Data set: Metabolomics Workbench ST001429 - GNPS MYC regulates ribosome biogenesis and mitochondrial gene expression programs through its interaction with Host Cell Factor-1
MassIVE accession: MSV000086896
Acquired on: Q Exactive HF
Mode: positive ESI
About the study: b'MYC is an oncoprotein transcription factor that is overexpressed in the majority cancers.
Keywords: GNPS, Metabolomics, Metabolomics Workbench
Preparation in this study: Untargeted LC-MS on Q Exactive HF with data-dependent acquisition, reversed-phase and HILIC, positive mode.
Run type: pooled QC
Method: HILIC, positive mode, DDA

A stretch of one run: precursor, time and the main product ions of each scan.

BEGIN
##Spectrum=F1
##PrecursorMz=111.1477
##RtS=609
      m/z rel. int.
-------------------
 111.1479       999
  68.1297       295
  66.1153        85
  58.3614        50
  53.0919        44
  51.0721        58
END

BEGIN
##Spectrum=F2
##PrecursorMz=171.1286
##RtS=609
      m/z rel. int.
-------------------
 111.1478       259
 103.0390       999
  85.0284       176
END

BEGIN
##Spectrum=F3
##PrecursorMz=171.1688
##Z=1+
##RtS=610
      m/z rel. int.
-------------------
 171.1689       999
 111.1479        35
 103.0390       148
  85.0285        21
END

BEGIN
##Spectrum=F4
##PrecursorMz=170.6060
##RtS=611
      m/z rel. int.
-------------------
 111.1478       283
 103.0390       999
  85.0285       183
END

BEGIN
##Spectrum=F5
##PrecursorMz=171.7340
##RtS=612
      m/z rel. int.
-------------------
 111.1478       256
 104.0423        50
 103.0390       999
  85.0284       206
END

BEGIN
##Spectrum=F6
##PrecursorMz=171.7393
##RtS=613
      m/z rel. int.
-------------------
 111.1478       257
 104.0424        43
 103.0390       999
  85.0284       191
END

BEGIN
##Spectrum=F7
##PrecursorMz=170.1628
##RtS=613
      m/z rel. int.
-------------------
 170.1626       807
 111.1478       248
 110.1415        36
 103.0389       999
  85.0284       174
END

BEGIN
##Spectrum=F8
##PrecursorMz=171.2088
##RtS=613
      m/z rel. int.
-------------------
 111.1478       268
 103.0390       999
  85.0284       160
END

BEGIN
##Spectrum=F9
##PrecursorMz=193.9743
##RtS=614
      m/z rel. int.
-------------------
 135.0441       999
 126.0245       381
 125.0210       829
 105.1264        59
  58.0654       362
  56.9816        58
END

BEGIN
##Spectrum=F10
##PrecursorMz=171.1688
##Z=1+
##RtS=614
      m/z rel. int.
-------------------
 171.1690       999
 111.1478        39
 103.0390       149
  85.0285        26
END

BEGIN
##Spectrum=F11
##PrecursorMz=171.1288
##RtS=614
      m/z rel. int.
-------------------
 111.1479       296
 103.0390       999
  85.0285       175
END

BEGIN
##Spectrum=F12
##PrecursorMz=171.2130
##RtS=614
      m/z rel. int.
-------------------
 111.1479       280
 103.0390       999
  85.0285       195
END

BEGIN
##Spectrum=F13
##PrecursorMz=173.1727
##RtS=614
      m/z rel. int.
-------------------
 173.1738       999
 113.1526         8
 111.1478        20
 105.0432       114
 104.0423        18
  87.0324        11
  85.0284         7
END

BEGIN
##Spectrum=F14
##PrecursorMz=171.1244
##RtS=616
      m/z rel. int.
-------------------
 111.1478       264
 103.0389       999
  85.0284       162
END

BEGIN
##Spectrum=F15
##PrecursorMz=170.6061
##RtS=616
      m/z rel. int.
-------------------
 111.1479       261
 103.0390       999
  85.0285       147
END

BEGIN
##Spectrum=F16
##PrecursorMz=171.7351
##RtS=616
      m/z rel. int.
-------------------
 111.1478       279
 104.0423        34
 103.0390       999
  85.0284       172
END

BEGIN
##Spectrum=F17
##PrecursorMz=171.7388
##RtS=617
      m/z rel. int.
-------------------
 111.1478       275
 104.0421        50
 103.0389       999
  85.0285       175
END

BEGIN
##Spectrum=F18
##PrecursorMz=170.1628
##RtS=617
      m/z rel. int.
-------------------
 170.1628       915
 111.1479       237
 110.1414        34
 103.0390       999
  85.0285       181
END

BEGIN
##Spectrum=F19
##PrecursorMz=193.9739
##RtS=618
      m/z rel. int.
-------------------
 136.8654        63
 135.0440       999
 126.0246       175
 125.0208       463
  87.9549        62
  75.9457        55
  58.0655       339
END

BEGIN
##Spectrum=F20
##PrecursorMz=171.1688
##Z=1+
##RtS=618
      m/z rel. int.
-------------------
 171.1689       999
 111.1478        38
 103.0390       145
  85.0285        24
END

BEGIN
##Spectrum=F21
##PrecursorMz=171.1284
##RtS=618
      m/z rel. int.
-------------------
 111.1478       241
 103.0390       999
  85.0284       168
END

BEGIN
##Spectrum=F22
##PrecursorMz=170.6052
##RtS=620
      m/z rel. int.
-------------------
 111.1478       254
 103.0390       999
  85.0285       184
END

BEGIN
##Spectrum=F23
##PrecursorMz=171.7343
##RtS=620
      m/z rel. int.
-------------------
 111.1479       271
 104.0424        47
 103.0390       999
  85.0284       181
END

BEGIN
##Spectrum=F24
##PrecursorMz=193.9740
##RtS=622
      m/z rel. int.
-------------------
 135.0441       999
 126.0243       146
 125.0206       293
  73.9351        58
  63.0779        52
  58.0655       410
END

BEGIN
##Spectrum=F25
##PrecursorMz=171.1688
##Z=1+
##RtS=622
      m/z rel. int.
-------------------
 171.1689       999
 111.1479        39
 103.0390       135
  85.0284        25
END

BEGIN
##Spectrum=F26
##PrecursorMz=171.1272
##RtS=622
      m/z rel. int.
-------------------
 111.1478       243
 103.0390       999
  85.0285       186
END

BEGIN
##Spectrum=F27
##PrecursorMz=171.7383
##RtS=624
      m/z rel. int.
-------------------
 111.1479       254
 104.0423        41
 103.0390       999
  85.0285       170
END

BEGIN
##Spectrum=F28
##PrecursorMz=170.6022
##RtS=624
      m/z rel. int.
-------------------
 111.1478       248
 103.0390       999
  85.0285       160
END

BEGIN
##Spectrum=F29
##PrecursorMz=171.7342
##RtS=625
      m/z rel. int.
-------------------
 111.1479       254
 104.0424        40
 103.0390       999
  85.0285       153
END

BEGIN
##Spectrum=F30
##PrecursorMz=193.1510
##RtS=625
      m/z rel. int.
-------------------
 193.1510       472
 125.0210       999
 115.9391        41
  54.0597        35
END

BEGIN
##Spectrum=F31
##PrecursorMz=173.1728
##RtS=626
      m/z rel. int.
-------------------
 173.1739       999
 113.1521         8
 111.1478        21
 105.0432       118
 104.0422        28
  87.0329        14
  70.0652        86
END

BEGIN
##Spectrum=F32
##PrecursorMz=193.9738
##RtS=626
      m/z rel. int.
-------------------
 135.0440       999
 125.0206       142
  58.0655       419
  52.0407        59
END

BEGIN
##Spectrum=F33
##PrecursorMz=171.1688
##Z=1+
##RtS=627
      m/z rel. int.
-------------------
 171.1689       999
 111.1479        36
 103.0390       146
  85.0283        21
END

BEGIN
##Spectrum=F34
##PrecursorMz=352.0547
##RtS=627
      m/z rel. int.
-------------------
 352.0549       999
 335.0267       120
 307.0367        55
 301.0402        84
 293.2738        62
 239.0443        56
 223.0119       357
 205.9870       161
 191.2472        51
 120.0039        52
END

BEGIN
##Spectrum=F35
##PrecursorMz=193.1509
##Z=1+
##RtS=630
      m/z rel. int.
-------------------
 193.1512       404
 145.8285        52
 135.0444        75
 125.0211       999
 119.0720        54
END

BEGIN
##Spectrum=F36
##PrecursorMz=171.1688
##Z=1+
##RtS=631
      m/z rel. int.
-------------------
 171.1690       999
 111.1479        36
 103.0390       145
  85.0286        28
END

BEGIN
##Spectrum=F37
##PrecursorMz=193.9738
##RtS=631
      m/z rel. int.
-------------------
 135.0441       999
 126.0241        55
 125.0209       119
  83.1139        52
  58.0653       340
END

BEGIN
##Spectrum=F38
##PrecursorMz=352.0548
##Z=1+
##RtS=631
      m/z rel. int.
-------------------
 352.0554       999
 335.0276        83
 223.0128       410
 205.9856       141
END

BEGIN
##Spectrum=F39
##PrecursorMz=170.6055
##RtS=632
      m/z rel. int.
-------------------
 111.1479       266
 103.0390       999
  85.0284       169
END

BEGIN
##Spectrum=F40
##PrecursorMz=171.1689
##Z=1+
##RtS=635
      m/z rel. int.
-------------------
 171.1690       999
 111.1478        37
 103.0390       143
  85.0286        24
END

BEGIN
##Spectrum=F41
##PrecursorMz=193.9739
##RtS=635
      m/z rel. int.
-------------------
 135.0441       999
 125.0202        64
  58.0654       370
END

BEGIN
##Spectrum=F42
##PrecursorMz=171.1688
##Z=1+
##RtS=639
      m/z rel. int.
-------------------
 171.1690       999
 111.1478        37
 103.0390       142
  85.0285        26
END

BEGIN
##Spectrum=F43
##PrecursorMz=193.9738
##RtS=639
      m/z rel. int.
-------------------
 135.0441       999
 125.0202        79
  58.0655       435
END

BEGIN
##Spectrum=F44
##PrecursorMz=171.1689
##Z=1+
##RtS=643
      m/z rel. int.
-------------------
 171.1690       999
 111.1479        36
 103.0390       134
  85.0285        23
END

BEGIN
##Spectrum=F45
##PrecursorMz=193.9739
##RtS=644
      m/z rel. int.
-------------------
 135.0442       999
  96.9309        70
  58.0653       393
END

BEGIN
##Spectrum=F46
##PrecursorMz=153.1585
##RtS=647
      m/z rel. int.
-------------------
 153.1585       999
 130.0172        27
 129.9327        24
  97.0798        23
END

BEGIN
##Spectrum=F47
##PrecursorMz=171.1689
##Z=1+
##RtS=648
      m/z rel. int.
-------------------
 171.1690       999
 111.1478        45
 103.0390       145
  85.0285        24
END

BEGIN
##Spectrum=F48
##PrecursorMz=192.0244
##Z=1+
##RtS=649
      m/z rel. int.
-------------------
 192.0242       999
 174.9977       313
 174.0142       515
 147.0024        56
  62.9820       463
END

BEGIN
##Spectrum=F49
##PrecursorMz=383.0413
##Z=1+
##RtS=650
      m/z rel. int.
-------------------
 383.0410       958
 366.0156       343
 253.9975        89
 214.0062       999
 209.0121       155
 192.0245       259
  64.9942        59
END

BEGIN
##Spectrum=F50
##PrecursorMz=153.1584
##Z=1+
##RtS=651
      m/z rel. int.
-------------------
 153.1584       999
  68.1296       152
  66.1155       233
END

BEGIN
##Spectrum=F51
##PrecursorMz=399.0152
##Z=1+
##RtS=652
      m/z rel. int.
-------------------
 399.0139       999
 381.9891       264
 229.9808       315
 214.0061       132
 207.9987       244
 161.0592        46
 110.0266        47
  84.9880        52
END
